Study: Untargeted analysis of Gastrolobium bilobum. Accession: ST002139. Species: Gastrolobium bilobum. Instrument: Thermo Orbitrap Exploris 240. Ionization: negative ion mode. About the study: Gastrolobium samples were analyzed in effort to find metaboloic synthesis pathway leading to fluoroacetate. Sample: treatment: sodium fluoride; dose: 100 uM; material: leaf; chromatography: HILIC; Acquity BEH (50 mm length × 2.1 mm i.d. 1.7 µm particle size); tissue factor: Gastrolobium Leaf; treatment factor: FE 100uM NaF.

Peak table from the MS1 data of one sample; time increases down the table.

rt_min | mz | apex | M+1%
0.51 | 389.0637 | 2.1e5 | -
0.51 | 474.0411 | 5.4e4 | -
0.51 | 288.9113 | 2.5e5 | -
0.51 | 136.8917 | 2.4e5 | -
0.51 | 294.0766 | 2.3e5 | -
0.51 | 243.8830 | 1.1e5 | -
0.51 | 184.0323 | 1.1e5 | -
0.51 | 231.8835 | 7.9e4 | -
0.51 | 201.0768 | 7.6e4 | -
0.51 | 191.0197 | 7.1e4 | -
0.51 | 433.1908 | 5.7e4 | -
0.51 | 234.8556 | 5.6e4 | -
0.51 | 227.0536 | 7.7e4 | -
0.51 | 231.9240 | 7.1e4 | -
0.51 | 452.1316 | 5.5e4 | -
0.52 | 93.0079 | 4.7e5 | -
0.52 | 249.8488 | 4.5e5 | -
0.52 | 251.8459 | 3.3e5 | -
0.52 | 163.8974 | 1.3e5 | -
0.52 | 226.8240 | 8.4e4 | -
0.52 | 310.8600 | 8.1e4 | -
0.52 | 195.8552 | 5.5e4 | -
0.52 | 417.0915 | 5.2e4 | -
0.52 | 224.8270 | 3.2e5 | -
0.52 | 222.8298 | 3.1e5 | -
0.52 | 304.0870 | 3.0e5 | -
0.52 | 284.8381 | 1.5e5 | -
0.52 | 253.8430 | 8.3e4 | -
0.52 | 282.8411 | 2.0e5 | -
0.52 | 263.8900 | 1.5e5 | -
0.52 | 434.2028 | 1.4e5 | -
0.52 | 266.0453 | 1.1e5 | -
0.52 | 383.8476 | 7.2e4 | -
0.52 | 197.8523 | 6.2e4 | -
0.52 | 197.8079 | 2.3e5 | -
0.52 | 212.8847 | 2.3e5 | -
0.52 | 195.8108 | 2.0e5 | -
0.52 | 231.0808 | 1.7e5 | -
0.52 | 229.9010 | 1.2e5 | -
0.52 | 155.8657 | 9.8e4 | -
